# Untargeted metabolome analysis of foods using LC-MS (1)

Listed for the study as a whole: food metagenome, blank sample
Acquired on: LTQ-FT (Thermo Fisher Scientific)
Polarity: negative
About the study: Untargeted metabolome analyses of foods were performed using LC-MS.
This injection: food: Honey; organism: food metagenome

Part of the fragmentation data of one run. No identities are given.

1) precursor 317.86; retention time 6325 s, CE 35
mz,intensity
127.92,13
158.89,5
171.84,100
243.90,4
271.83,9
273.76,57
287.84,6
299.88,8

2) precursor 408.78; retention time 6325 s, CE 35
mz,intensity
334.78,6
352.81,2
362.86,15
364.80,100
378.80,3

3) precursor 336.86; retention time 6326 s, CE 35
mz,intensity
146.90,13
147.91,6
190.84,100
191.86,69
262.84,5
263.76,4
291.56,5
292.83,33
293.90,90
319.81,16

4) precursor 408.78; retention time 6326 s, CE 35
mz,intensity
334.89,6
362.83,13
364.77,100

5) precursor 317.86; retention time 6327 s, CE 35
mz,intensity
127.94,13
171.92,100
271.89,5
273.81,63
287.78,4
289.86,3
296.03,2
299.91,4

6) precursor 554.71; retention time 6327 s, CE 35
mz,intensity
364.69,3
408.78,25
436.52,3
464.70,3
479.54,3
480.69,100
482.27,3
492.86,3
497.84,4
498.50,4
508.65,12
509.81,10
510.62,18
512.00,5
525.80,2
530.88,2
532.57,5
545.98,3

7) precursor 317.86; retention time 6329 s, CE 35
mz,intensity
127.79,14
159.01,2
170.93,2
171.96,100
243.90,4
271.77,7
273.84,41
287.72,7
296.35,2
299.82,3
317.50,3

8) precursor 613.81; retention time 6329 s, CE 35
mz,intensity
467.77,31
507.61,35
523.71,82
526.28,12
537.30,13
539.75,30
540.79,11
565.95,10
568.76,38
569.70,100
570.69,34
575.63,10
577.79,12
583.74,41
591.49,21
592.14,29
593.73,16
595.64,68

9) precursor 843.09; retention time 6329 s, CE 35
mz,intensity
696.67,17
697.66,33
709.69,15
752.61,43
753.63,100
754.88,16
768.50,44
769.56,40
770.79,36
772.34,19
778.67,23
782.48,16
796.55,49
798.64,50
799.56,43
819.95,72
824.65,46
829.37,16

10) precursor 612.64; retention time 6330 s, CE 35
mz,intensity
320.79,22
450.38,21
466.93,23
494.81,12
505.26,15
522.73,29
537.82,25
538.88,20
541.10,11
566.32,41
567.79,56
568.77,100
576.43,13
580.55,12
581.81,30
582.90,24
584.82,13
589.61,25

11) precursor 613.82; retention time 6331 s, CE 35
mz,intensity
523.80,97
525.49,26
539.98,22
540.91,22
555.67,17
566.06,15
567.63,41
568.90,21
569.77,100
570.56,34
576.85,16
591.19,18
592.08,34
593.10,16
595.94,26
598.46,35
604.61,19
613.79,14

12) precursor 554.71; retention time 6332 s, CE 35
mz,intensity
408.80,21
465.00,5
474.96,2
480.76,100
492.78,3
496.03,2
498.47,14
508.81,5
510.74,17
517.68,6
518.79,7
524.86,3
531.22,2
532.61,3
536.61,11
541.15,5
544.64,3
554.72,3

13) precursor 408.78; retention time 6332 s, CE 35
mz,intensity
320.86,2
334.92,10
362.72,18
364.80,100
365.92,2
378.85,3
380.85,4
381.99,2
391.00,4

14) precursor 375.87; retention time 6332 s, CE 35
mz,intensity
172.93,2
228.68,2
230.02,3
287.86,5
303.89,3
305.87,3
306.85,3
327.90,4
329.06,5
330.00,3
331.24,21
331.86,100
332.98,7
353.38,4
354.52,3
357.93,12
366.39,6

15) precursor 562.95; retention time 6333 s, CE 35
mz,intensity
472.96,24
474.95,13
486.79,12
492.77,23
501.73,13
504.77,14
511.13,13
516.78,47
517.75,28
518.70,100
519.68,91
526.99,20
532.62,15
534.57,19
536.58,17
544.88,13
552.62,12
553.24,29

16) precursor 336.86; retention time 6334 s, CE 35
mz,intensity
146.92,15
190.86,100
262.86,8
292.80,64

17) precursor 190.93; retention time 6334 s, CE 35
mz,intensity
146.82,100

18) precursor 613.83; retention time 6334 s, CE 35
mz,intensity
467.99,11
507.85,11
523.77,57
524.81,6
539.93,7
541.13,14
542.38,11
555.64,6
567.61,22
569.54,100
570.59,15
572.05,7
582.27,6
583.82,6
586.63,11
587.82,15
591.29,10
595.54,8

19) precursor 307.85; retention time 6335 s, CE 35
mz,intensity
262.92,4
263.87,100
289.87,8

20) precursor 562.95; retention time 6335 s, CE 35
mz,intensity
475.89,33
481.77,14
486.72,14
488.78,36
489.74,22
491.75,14
504.85,14
516.66,26
517.37,13
518.65,100
519.65,37
525.32,17
533.00,13
535.60,18
536.65,15
539.89,20
541.04,14
544.75,45

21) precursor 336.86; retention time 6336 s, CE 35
mz,intensity
146.83,14
190.95,100
262.93,5
292.83,58

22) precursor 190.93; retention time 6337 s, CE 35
mz,intensity
146.83,100

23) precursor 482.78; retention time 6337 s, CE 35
mz,intensity
190.90,6
336.87,100
438.96,5
464.88,3

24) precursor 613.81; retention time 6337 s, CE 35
mz,intensity
507.54,58
523.80,84
524.80,21
526.11,17
539.82,29
541.28,16
558.56,20
567.81,22
568.69,65
569.71,100
572.73,19
577.48,33
583.12,30
584.00,21
590.43,23
591.16,46
595.72,44
598.33,22

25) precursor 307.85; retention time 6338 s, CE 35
mz,intensity
217.72,3
263.83,100
289.87,13

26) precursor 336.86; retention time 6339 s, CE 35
mz,intensity
146.93,15
190.88,100
262.80,7
290.88,2
292.87,62

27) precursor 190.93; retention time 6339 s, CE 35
mz,intensity
146.81,100

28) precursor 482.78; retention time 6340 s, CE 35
mz,intensity
190.98,7
292.90,4
336.86,100
409.02,3
421.18,2
436.40,3
438.83,5
446.99,2
464.71,4
468.39,3

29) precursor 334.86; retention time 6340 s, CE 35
mz,intensity
144.92,8
146.93,8
188.81,53
190.89,50
243.78,3
245.00,3
246.96,3
260.94,11
272.76,4
274.30,2
275.07,9
288.88,7
290.79,100
303.84,4
304.81,3
306.97,3
316.74,5
317.83,3

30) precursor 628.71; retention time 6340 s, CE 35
mz,intensity
336.72,15
481.89,14
482.68,100
554.54,15
557.79,6
582.80,19
583.73,14
584.61,15
592.21,6
597.08,6
597.91,11
599.32,10
600.67,13
601.75,8
605.23,13
606.27,14
610.19,8
610.79,9
